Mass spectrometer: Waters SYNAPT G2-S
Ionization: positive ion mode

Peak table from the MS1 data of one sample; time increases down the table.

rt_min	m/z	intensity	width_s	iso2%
3.45	143.018	1.5e2	2	-
3.45	358.961	5.8e1	4	-
3.45	384.558	3.4e2	3	-
3.45	149.023	2.5e2	7	-
3.45	130.932	1.3e2	4	-
3.45	187.125	1.1e2	4	-
3.46	170.095	1.3e2	8	-
3.46	446.521	1.0e2	4	-
3.47	156.075	1.9e2	7	-
3.47	158.997	1.3e2	3	-
3.47	180.977	8.2e1	7	-
3.48	396.561	1.3e2	2	-
3.48	199.180	1.0e2	6	-
3.49	158.011	2.3e2	5	-
3.49	161.095	1.4e2	9	-
3.50	195.122	2.2e2	3	-
3.50	104.992	1.2e2	6	-
3.51	111.092	2.4e2	5	-
3.51	139.050	1.7e2	5	-
3.52	508.001	3.2e2	11	-
3.52	219.056	1.6e2	3	-
3.52	157.044	1.3e2	3	-
3.52	159.057	1.1e2	8	-
3.52	508.008	2.3e2	4	-
3.52	405.087	1.2e2	4	-
3.52	848.080	1.1e2	4	-
3.53	214.955	4.0e2	4	-
3.53	405.081	1.5e2	4	-
3.53	170.098	1.2e2	7	-
3.53	132.101	1.2e2	6	-
3.54	214.952	3.7e2	7	-
3.54	102.968	2.9e2	7	-
3.54	142.035	1.7e2	19	-
3.54	198.976	1.6e2	4	-
3.54	133.065	9.1e1	9	-
3.55	126.022	2.7e2	10	-
3.55	507.994	2.1e2	6	-
3.56	383.099	2.0e2	4	-
3.56	136.931	1.9e2	7	-
3.57	84.995	2.3e2	3	-
3.57	105.033	1.1e2	7	-
3.60	769.119	1.1e2	8	-
3.61	338.964	2.8e2	4	-
3.61	161.098	1.0e2	5	-
3.61	301.074	9.3e1	6	-
3.62	410.024	3.8e2	6	-
3.62	403.534	2.6e2	7	-
3.63	450.015	1.1e2	5	-
3.64	157.042	3.4e2	4	-
3.64	152.056	1.2e2	6	-
3.64	163.039	8.6e1	4	-
3.65	134.942	1.3e2	5	-
3.65	172.134	1.1e2	4	-
3.66	414.955	9.4e1	4	-
3.67	172.943	3.4e2	6	-
3.67	341.093	1.9e2	4	-
3.67	262.982	1.4e2	7	-
3.68	338.970	2.2e2	3	-
3.68	83.999	1.9e2	11	-
3.68	170.094	1.8e2	5	-
3.68	443.514	1.7e2	5	-
3.68	135.043	1.3e2	8	-
3.68	446.518	1.0e2	5	-
3.70	84.995	1.7e2	5	-
3.70	128.954	1.7e2	7	-
3.70	197.129	1.6e2	4	-
3.70	171.148	2.5e2	7	-
3.70	158.012	1.7e2	4	-
3.72	240.986	3.8e2	23	-
3.72	177.126	2.3e2	8	-
3.72	304.136	1.7e2	5	-
3.73	116.986	1.8e2	7	-
3.74	150.112	3.4e2	6	-
3.75	170.097	3.6e2	2	-
3.75	375.555	1.8e2	12	-
3.75	198.974	1.2e2	2	-
3.75	769.120	8.1e1	8	-
3.76	429.040	2.6e2	6	-
3.76	338.968	1.5e2	3	-
3.76	121.040	1.1e2	9	-
3.76	200.142	9.9e1	5	-
3.77	184.096	1.0e2	5	-
3.78	101.009	3.2e2	4	-
3.78	157.043	3.1e2	11	-
3.78	132.102	1.2e2	5	-
3.81	143.019	2.3e2	5	-
3.81	136.931	1.8e2	19	-
3.81	427.552	1.7e2	6	-
3.81	195.121	7.7e1	5	-
3.82	429.034	2.8e2	18	-
3.82	212.932	1.2e2	8	-
3.83	157.974	1.3e2	10	-
3.83	529.989	9.5e1	5	-
3.84	161.097	2.5e2	6	-
3.85	159.058	2.6e2	13	-
3.85	435.538	1.2e2	6	-
3.86	592.053	3.3e2	8	-
3.86	254.947	9.1e1	9	-
3.89	128.953	2.4e2	9	-
3.89	436.029	1.9e2	4	-
3.91	150.113	3.1e2	15	-
3.93	102.968	2.9e2	5	-
3.94	240.987	4.1e2	11	-
3.94	159.116	7.9e1	7	-
3.96	125.026	3.0e2	10	-
3.96	142.035	2.3e2	12	-
3.96	428.543	1.5e2	13	-
3.98	126.022	2.9e2	29	-
3.98	111.090	2.6e2	13	-
4.02	759.223	9.0e1	9	-
4.06	769.120	2.6e2	44	-
4.09	198.974	1.2e2	15	-
4.12	197.129	1.8e2	14	-
4.15	427.065	3.5e2	9	-
4.18	365.101	3.4e2	15	-
4.18	183.111	1.9e2	11	-
4.24	892.036	3.5e2	27	-
4.24	519.023	3.2e2	18	-
4.24	768.609	3.0e2	14	-
4.27	421.056	3.3e2	8	-
4.27	826.122	1.8e2	25	-
4.30	713.022	3.9e2	16	-
4.30	243.114	3.4e2	10	-
4.30	848.570	3.4e2	8	-
4.30	119.036	3.3e2	8	-
4.30	426.040	3.0e2	18	-
4.30	808.118	2.1e2	11	-
4.30	843.599	2.1e2	17	-
4.30	786.090	2.1e2	13	-
4.30	481.077	1.5e2	33	-
4.33	264.062	3.8e2	10	-
4.33	426.540	3.5e2	13	-
4.33	860.064	2.9e2	18	-
4.33	489.989	2.8e2	15	-
4.33	405.595	2.8e2	8	-
4.33	296.530	2.2e2	16	-
4.33	425.089	1.7e2	9	-
4.37	859.063	3.8e2	20	-
4.37	615.048	2.6e2	13	-
4.37	411.019	2.5e2	9	-
4.37	191.084	2.1e2	25	-
4.37	788.613	1.4e2	20	-
4.37	436.039	1.1e2	15	-
4.40	850.081	3.6e2	13	-
4.40	446.518	3.3e2	31	-
4.40	436.527	2.1e2	13	-
4.45	149.023	3.4e2	15	-
4.45	562.605	2.2e2	15	-
4.48	446.524	3.6e2	14	-
4.48	101.008	1.6e2	13	-
4.52	99.979	2.7e2	31	-
4.52	158.012	1.3e2	17	-
4.54	126.021	2.1e2	11	-
4.54	128.953	1.2e2	7	-
4.57	157.974	1.9e2	18	-
4.59	768.105	2.5e2	16	-
4.59	197.127	1.7e2	11	-
4.60	187.144	3.0e2	40	-
4.60	170.094	1.9e2	12	-
4.64	142.035	2.3e2	12	-
4.64	425.112	2.2e2	7	-
4.64	199.182	1.2e2	9	-
4.65	688.150	3.5e2	18	-
4.65	445.547	3.2e2	6	-
4.65	345.143	1.6e2	10	-
4.65	241.989	1.1e2	9	-
4.66	811.139	3.7e2	5	-
4.68	195.120	2.0e2	5	-
4.68	769.128	1.5e2	2	-
4.68	177.127	1.4e2	4	-
4.68	130.932	9.5e1	11	-
4.68	759.223	8.7e1	4	-
4.69	425.041	3.2e2	5	-
4.69	170.129	2.8e2	10	-
4.70	83.999	2.1e2	5	-
4.70	406.573	3.1e2	6	-
4.71	261.125	2.0e2	5	-
4.71	222.112	1.0e2	9	-
4.71	281.104	7.1e1	3	-
4.72	406.569	4.0e2	6	-
4.73	171.151	2.6e2	5	-
4.73	199.178	1.8e2	8	-
4.73	768.617	9.7e1	5	-
4.74	529.983	3.0e2	3	-
4.74	111.091	2.9e2	14	-
4.74	767.601	2.8e2	3	-
4.74	412.578	2.4e2	3	-
4.74	121.039	1.7e2	5	-
4.75	240.987	3.0e2	23	-
4.75	187.142	2.9e2	5	-
4.75	149.022	2.5e2	4	-
4.75	788.117	2.2e2	5	-
4.75	365.104	2.0e2	8	-
4.75	158.996	1.2e2	7	-
4.76	157.043	3.3e2	13	-
4.76	338.965	2.6e2	5	-
4.76	202.071	1.1e2	4	-
4.76	689.155	1.1e2	4	-
4.77	385.564	2.0e2	3	-
4.77	423.527	1.7e2	5	-
4.77	154.121	1.0e2	6	-
4.78	592.057	3.5e2	4	-
4.78	136.931	2.4e2	6	-
4.78	161.096	1.7e2	17	-
4.78	363.072	1.4e2	5	-
4.78	554.589	1.3e2	5	-
4.78	405.059	3.9e2	13	-
4.78	427.073	1.8e2	8	-
4.79	424.036	1.9e2	5	-
4.80	434.525	4.0e2	7	-
4.80	150.112	3.2e2	14	-
4.80	454.502	9.4e1	4	-
4.81	811.116	2.1e2	5	-
4.84	809.124	3.5e2	7	-
4.84	415.551	3.2e2	6	-
4.84	157.132	1.4e2	5	-
4.84	128.953	1.3e2	13	-
4.84	223.050	1.3e2	9	-
4.85	269.055	3.5e2	6	-
4.87	416.545	2.2e2	7	-
4.87	210.111	1.8e2	18	-
4.87	102.968	2.5e2	8	-
4.87	445.512	1.4e2	5	-
4.87	135.043	1.0e2	9	-
4.88	509.010	2.0e2	5	-
4.88	802.129	1.8e2	16	-
4.88	470.040	1.7e2	5	-
4.88	198.976	1.5e2	8	-
4.88	157.975	1.4e2	10	-
4.89	384.054	3.5e2	2	-
4.89	405.064	2.4e2	8	-
4.89	383.101	1.5e2	5	-
4.89	766.103	1.3e2	4	-
4.90	435.530	2.2e2	9	-
4.90	84.000	1.4e2	4	-
4.90	177.129	1.4e2	5	-
4.90	396.562	7.4e1	3	-
4.91	217.103	2.7e2	5	-
4.91	553.600	2.5e2	2	-
4.91	99.979	2.2e2	9	-
4.91	426.540	8.2e1	4	-
4.92	139.050	9.3e1	7	-
4.93	217.107	2.1e2	5	-
4.94	406.074	1.6e2	4	-
4.94	206.138	1.2e2	3	-
4.95	809.106	2.3e2	5	-
4.95	257.966	9.6e1	5	-
4.95	261.124	1.3e2	4	-
4.96	424.542	2.6e2	6	-
4.96	269.060	1.1e2	7	-
4.97	410.027	1.3e2	7	-
4.99	269.054	1.7e2	8	-
4.99	187.144	1.6e2	7	-
4.99	101.008	1.2e2	9	-
5.00	406.068	3.5e2	4	-
5.00	384.569	2.8e2	6	-
5.00	170.095	8.8e1	5	-
5.01	197.127	2.6e2	4	-
5.02	405.564	3.4e2	7	-
5.02	97.991	2.0e2	9	-
5.02	161.097	1.5e2	10	-
5.06	195.122	2.0e2	11	-
5.06	122.060	1.1e2	4	-
5.08	177.128	2.3e2	6	-
5.09	338.966	2.2e2	10	-
5.09	439.058	2.6e2	2	-
5.09	158.013	1.9e2	2	-
5.09	197.129	1.5e2	4	-
5.09	84.996	9.8e1	4	-
5.11	183.112	3.7e2	4	-
5.12	423.094	3.5e2	5	-
5.12	403.537	2.6e2	4	-
5.12	199.180	1.8e2	12	-
5.14	365.103	1.3e2	9	-
5.14	348.070	3.7e2	6	-
5.14	187.143	2.0e2	9	-
5.14	385.061	2.0e2	6	-
5.14	159.058	1.3e2	10	-
5.15	344.581	2.5e2	5	-
5.17	111.092	2.9e2	13	-
5.17	170.096	1.6e2	7	-
5.20	214.951	2.9e2	6	-
5.20	338.969	1.6e2	5	-
5.22	341.094	3.3e2	7	-
5.22	198.976	1.3e2	6	-
5.22	84.995	1.6e2	7	-
5.25	768.122	4.0e2	6	-
5.26	158.011	2.2e2	4	-
5.26	156.077	1.1e2	6	-
5.27	240.986	3.2e2	15	-
5.27	405.569	2.2e2	4	-
5.27	767.111	1.6e2	10	-
5.27	154.977	8.8e1	5	-
5.28	158.996	1.3e2	4	-
5.29	214.954	4.0e2	8	-
5.29	139.049	1.4e2	13	-
5.30	171.147	2.2e2	7	-
5.30	225.161	1.4e2	7	-
5.30	374.935	1.2e2	5	-
5.30	177.947	1.1e2	6	-
5.32	157.974	2.6e2	4	-
5.32	228.120	1.5e2	6	-
5.32	730.156	1.4e2	4	-
5.32	201.067	1.3e2	9	-
5.33	197.128	2.2e2	4	-
5.33	83.999	1.5e2	10	-
5.33	170.095	1.0e2	5	-
5.33	139.123	1.7e2	6	-
5.35	132.102	1.5e2	4	-
5.36	384.566	3.2e2	7	-
5.36	413.265	1.9e2	5	-
5.37	149.022	2.2e2	18	-
5.38	403.534	2.5e2	4	-
5.38	338.964	1.2e2	3	-
5.38	195.122	1.1e2	3	-
5.39	220.107	1.3e2	4	-
5.40	214.952	3.8e2	4	-
5.40	142.035	2.7e2	3	-
5.40	262.130	1.2e2	5	-
5.41	410.025	1.6e2	2	-
5.42	419.572	2.2e2	6	-
5.43	239.148	3.0e2	12	-
5.43	101.008	1.8e2	11	-
5.43	69.033	1.8e2	7	-
5.43	341.095	1.2e2	6	-
5.44	384.562	3.0e2	8	-
5.44	257.968	9.5e1	7	-
5.47	154.121	1.8e2	5	-
5.47	170.096	1.7e2	14	-
5.47	157.043	1.7e2	9	-
5.48	438.050	2.9e2	3	-
5.48	149.024	2.8e2	5	-
5.48	429.032	1.8e2	6	-
5.49	170.129	2.6e2	10	-
5.49	301.073	9.9e1	11	-
5.50	338.967	1.5e2	20	-
5.52	329.154	2.5e2	4	-
5.52	177.127	2.2e2	5	-
5.52	410.024	1.6e2	4	-
5.52	158.996	1.4e2	8	-
5.52	199.180	2.0e2	4	-
5.52	227.083	1.9e2	12	-
5.52	187.140	1.8e2	4	-
5.52	838.156	1.5e2	7	-
5.53	437.547	3.2e2	7	-
5.53	334.221	2.8e2	6	-
5.53	419.580	1.7e2	8	-
5.53	89.071	1.6e2	6	-
5.53	157.132	1.4e2	9	-
5.53	140.093	1.1e2	6	-
5.54	767.606	1.6e2	5	-
5.55	171.148	3.6e2	4	-
5.55	836.154	2.9e2	5	-
5.55	175.055	8.7e1	5	-
5.56	157.974	2.0e2	10	-
5.57	154.124	1.6e2	5	-
5.58	159.059	1.7e2	22	-
5.58	105.033	1.4e2	5	-
5.59	508.001	2.7e2	7	-
5.59	242.949	9.8e1	4	-
5.60	139.123	4.0e2	3	-
5.60	128.953	2.1e2	4	-
5.60	122.060	1.3e2	10	-
5.62	83.999	1.8e2	4	-
5.62	182.190	1.3e2	11	-
5.62	413.265	7.6e1	3	-
5.63	172.942	2.9e2	20	-
5.63	157.041	1.8e2	12	-
5.64	836.140	3.0e2	5	-
5.64	178.132	1.4e2	10	-
5.67	187.144	2.0e2	7	-
5.67	158.013	1.8e2	5	-
5.67	135.044	7.4e1	4	-
5.68	547.020	1.9e2	4	-
5.69	767.104	1.7e2	11	-
5.69	195.122	1.4e2	14	-
5.71	125.026	2.6e2	3	-
5.71	820.525	2.2e2	6	-
5.71	183.111	3.5e2	3	-
5.71	405.569	1.3e2	7	-
5.74	820.021	3.0e2	7	-
5.75	768.107	3.0e2	8	-
5.76	183.114	2.3e2	4	-
5.76	133.087	1.8e2	5	-
5.77	101.008	1.7e2	9	-
5.77	177.111	9.2e1	6	-
5.78	517.691	2.1e2	4	-
5.79	385.062	2.0e2	11	-
5.79	154.122	2.0e2	5	-
5.81	193.132	2.4e2	8	-
5.81	187.126	1.8e2	15	-
5.81	199.179	1.6e2	8	-
5.81	438.561	1.1e2	7	-
5.82	149.023	2.4e2	15	-
5.83	198.159	2.7e2	6	-
5.85	405.085	3.0e2	3	-
5.85	129.102	8.4e1	8	-
5.88	340.223	1.3e2	6	-
5.88	268.138	1.2e2	6	-
5.89	341.092	3.8e2	5	-
